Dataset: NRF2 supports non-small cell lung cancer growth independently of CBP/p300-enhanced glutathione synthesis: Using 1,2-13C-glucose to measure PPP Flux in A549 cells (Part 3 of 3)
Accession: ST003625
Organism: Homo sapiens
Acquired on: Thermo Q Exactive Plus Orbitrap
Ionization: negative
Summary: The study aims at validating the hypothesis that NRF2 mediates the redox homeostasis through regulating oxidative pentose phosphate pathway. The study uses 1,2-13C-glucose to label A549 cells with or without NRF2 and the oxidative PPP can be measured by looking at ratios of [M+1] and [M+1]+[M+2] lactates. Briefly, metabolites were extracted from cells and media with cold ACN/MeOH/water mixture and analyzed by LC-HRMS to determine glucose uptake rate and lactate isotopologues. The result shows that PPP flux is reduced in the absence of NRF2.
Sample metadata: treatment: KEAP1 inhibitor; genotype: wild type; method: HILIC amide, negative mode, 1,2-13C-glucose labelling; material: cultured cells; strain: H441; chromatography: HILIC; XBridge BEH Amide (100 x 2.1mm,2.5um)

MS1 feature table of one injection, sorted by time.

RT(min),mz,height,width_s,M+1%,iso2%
1.99,286.105,3.6e5,6,-,-
2.00,61.987,3.1e6,3,-,-
2.01,453.228,3.8e5,10,-,-
2.01,114.938,3.1e5,4,-,-
2.01,98.024,4.0e5,21,-,-
2.01,83.024,4.0e5,19,-,-
2.01,274.927,2.7e5,18,-,-
2.02,195.078,1.3e6,7,12,-
2.03,61.987,3.1e6,1,-,-
2.03,89.989,4.3e5,5,-,-
2.04,65.013,2.1e6,7,-,-
2.04,255.099,3.8e5,7,-,-
2.05,137.035,1.5e6,2,8,-
2.06,148.906,5.3e5,5,-,-
2.06,61.987,3.1e6,5,-,-
2.06,93.045,3.3e5,6,-,-
2.06,562.874,2.7e5,16,-,-
2.06,141.016,4.4e6,15,-,-
2.06,137.035,1.8e6,2,7,-
2.06,560.876,5.2e5,16,-,-
2.06,180.992,3.5e5,19,-,-
2.07,65.013,2.0e6,2,-,-
2.07,105.016,3.4e5,12,-,-
2.08,115.075,3.4e5,16,-,-
2.08,186.000,3.7e5,4,-,-
2.10,195.087,1.2e6,5,-,-
2.10,147.976,5.4e5,2,-,-
2.10,117.055,4.1e5,6,-,-
2.10,65.013,2.0e6,7,-,-
2.10,214.832,1.6e6,4,-,-
2.10,212.834,1.4e6,4,-,-
2.10,92.927,1.1e6,1,-,-
2.10,216.830,6.2e5,4,-,-
2.10,249.099,3.2e5,12,-,-
2.11,231.055,5.2e5,2,-,-
2.11,155.865,3.3e5,19,-,-
2.12,136.891,2.4e6,2,-,-
2.12,192.066,2.3e6,4,-,-
2.12,401.078,2.0e6,27,25,4
2.12,134.046,1.4e6,10,-,-
2.12,82.953,1.2e6,6,-,-
2.12,239.040,9.8e5,3,-,-
2.12,429.073,6.1e5,18,-,-
2.12,153.868,5.1e5,23,-,-
2.12,144.044,4.2e5,12,-,-
2.12,217.011,3.6e5,4,-,-
2.12,212.950,3.5e5,4,-,-
2.12,220.065,3.3e5,4,-,-
2.12,238.043,2.9e5,2,-,-
2.12,174.963,1.7e6,4,13,-
2.12,122.975,1.1e6,24,-,-
2.12,357.240,1.1e6,2,20,-
2.12,135.970,1.1e6,37,-,-
2.12,188.035,9.6e5,12,14,19
2.12,171.042,8.8e5,4,-,-
2.12,173.967,4.2e5,4,-,-
2.12,346.118,3.6e5,5,-,-
2.12,393.216,3.5e5,2,-,-
2.12,268.801,3.2e5,4,-,-
2.12,173.039,3.1e5,4,-,-
2.13,242.983,3.1e6,11,6,-
2.13,152.938,1.7e6,5,-,-
2.13,225.796,1.1e6,7,-,-
2.13,154.936,5.7e5,5,-,-
2.13,112.954,5.5e5,26,-,-
2.13,84.950,4.6e5,8,-,-
2.13,311.169,3.0e5,7,-,-
2.13,221.800,1.6e6,8,-,-
2.13,95.951,9.0e5,41,-,-
2.13,327.135,4.9e5,4,27,-
2.13,200.960,3.1e5,3,-,-
2.14,79.956,5.4e5,10,-,-
2.14,96.975,9.2e5,7,-,-
2.15,171.831,1.2e6,26,-,-
2.15,128.009,3.0e5,3,-,-
2.15,227.793,2.9e5,8,-,-
2.15,169.833,2.3e6,26,-,-
2.15,167.836,2.1e6,25,-,-
2.15,223.798,2.0e6,7,-,-
2.15,176.960,5.6e5,5,-,-
2.15,224.067,4.9e5,5,-,-
2.15,176.843,3.3e5,23,-,-
2.15,294.032,6.4e5,4,16,37
2.16,61.017,3.8e6,4,-,-
2.16,127.896,2.3e6,17,-,-
2.16,173.828,3.2e5,24,-,-
2.17,258.055,2.3e6,5,12,7
2.17,168.024,2.1e6,61,-,-
2.17,135.894,1.1e6,5,-,-
2.18,116.933,2.4e6,3,-,-
2.18,167.020,6.3e5,19,-,-
2.18,248.846,3.2e5,10,-,-
2.19,222.090,3.2e6,3,11,34
2.19,448.766,3.4e5,14,-,-
2.20,178.050,1.4e6,8,-,-
2.21,201.026,3.4e5,3,-,-
2.21,136.891,3.4e6,10,-,-
2.21,61.017,3.3e6,2,-,-
2.21,65.013,2.1e6,14,-,-
2.21,446.768,5.6e5,17,-,-
